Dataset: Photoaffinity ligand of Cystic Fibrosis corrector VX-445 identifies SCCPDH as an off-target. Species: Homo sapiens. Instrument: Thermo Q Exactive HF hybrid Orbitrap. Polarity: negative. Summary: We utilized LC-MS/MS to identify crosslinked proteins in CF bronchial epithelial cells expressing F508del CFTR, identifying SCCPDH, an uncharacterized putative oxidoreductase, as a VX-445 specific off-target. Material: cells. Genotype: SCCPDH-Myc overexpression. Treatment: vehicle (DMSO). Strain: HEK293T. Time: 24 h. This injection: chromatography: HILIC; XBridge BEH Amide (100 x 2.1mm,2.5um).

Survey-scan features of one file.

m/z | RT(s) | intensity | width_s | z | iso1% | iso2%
153.000 | 262 | 2.6e4 | 10 | - | - | -
102.956 | 262 | 2.4e4 | 13 | - | - | -
387.079 | 262 | 3.7e4 | 7 | - | - | -
384.994 | 262 | 3.1e4 | 2 | - | - | -
191.069 | 262 | 2.5e4 | 4 | - | - | -
196.984 | 262 | 2.3e4 | 7 | - | - | -
197.003 | 263 | 2.1e4 | 6 | - | - | -
102.056 | 263 | 6.1e4 | 5 | - | - | -
399.009 | 263 | 3.7e4 | 9 | - | - | -
167.836 | 263 | 2.7e4 | 2 | - | - | -
134.864 | 263 | 2.3e5 | 12 | - | - | -
168.835 | 263 | 6.7e4 | 3 | - | - | -
128.996 | 263 | 3.3e4 | 3 | - | - | -
337.029 | 263 | 3.1e4 | 4 | - | - | -
128.034 | 263 | 3.1e4 | 6 | - | - | -
174.828 | 263 | 2.6e4 | 3 | - | - | -
381.019 | 263 | 3.9e4 | 10 | - | - | -
135.894 | 263 | 3.3e4 | 8 | - | - | -
137.873 | 263 | 3.3e4 | 13 | - | - | -
269.005 | 263 | 2.8e4 | 5 | - | - | -
363.028 | 263 | 2.5e4 | 10 | - | - | -
475.021 | 263 | 2.3e4 | 4 | - | - | -
299.016 | 264 | 3.9e4 | 9 | - | - | -
136.861 | 264 | 3.5e4 | 11 | - | - | -
338.686 | 264 | 3.3e4 | 9 | - | - | -
513.018 | 264 | 2.6e4 | 12 | - | - | -
232.924 | 264 | 2.1e4 | 7 | - | - | -
134.894 | 264 | 2.2e5 | 8 | - | - | -
285.000 | 264 | 5.3e4 | 13 | - | - | -
286.912 | 264 | 3.9e4 | 9 | - | - | -
185.006 | 264 | 3.2e4 | 7 | - | - | -
331.002 | 264 | 2.2e4 | 4 | - | - | -
150.041 | 264 | 8.3e4 | 9 | - | - | -
165.836 | 264 | 7.4e4 | 11 | - | - | -
304.706 | 264 | 3.1e4 | 7 | - | - | -
288.908 | 264 | 3.1e4 | 6 | - | - | -
417.000 | 264 | 3.0e4 | 2 | - | - | -
483.008 | 264 | 2.2e4 | 11 | - | - | -
172.831 | 264 | 2.2e4 | 3 | - | - | -
525.302 | 264 | 2.2e4 | 7 | - | - | -
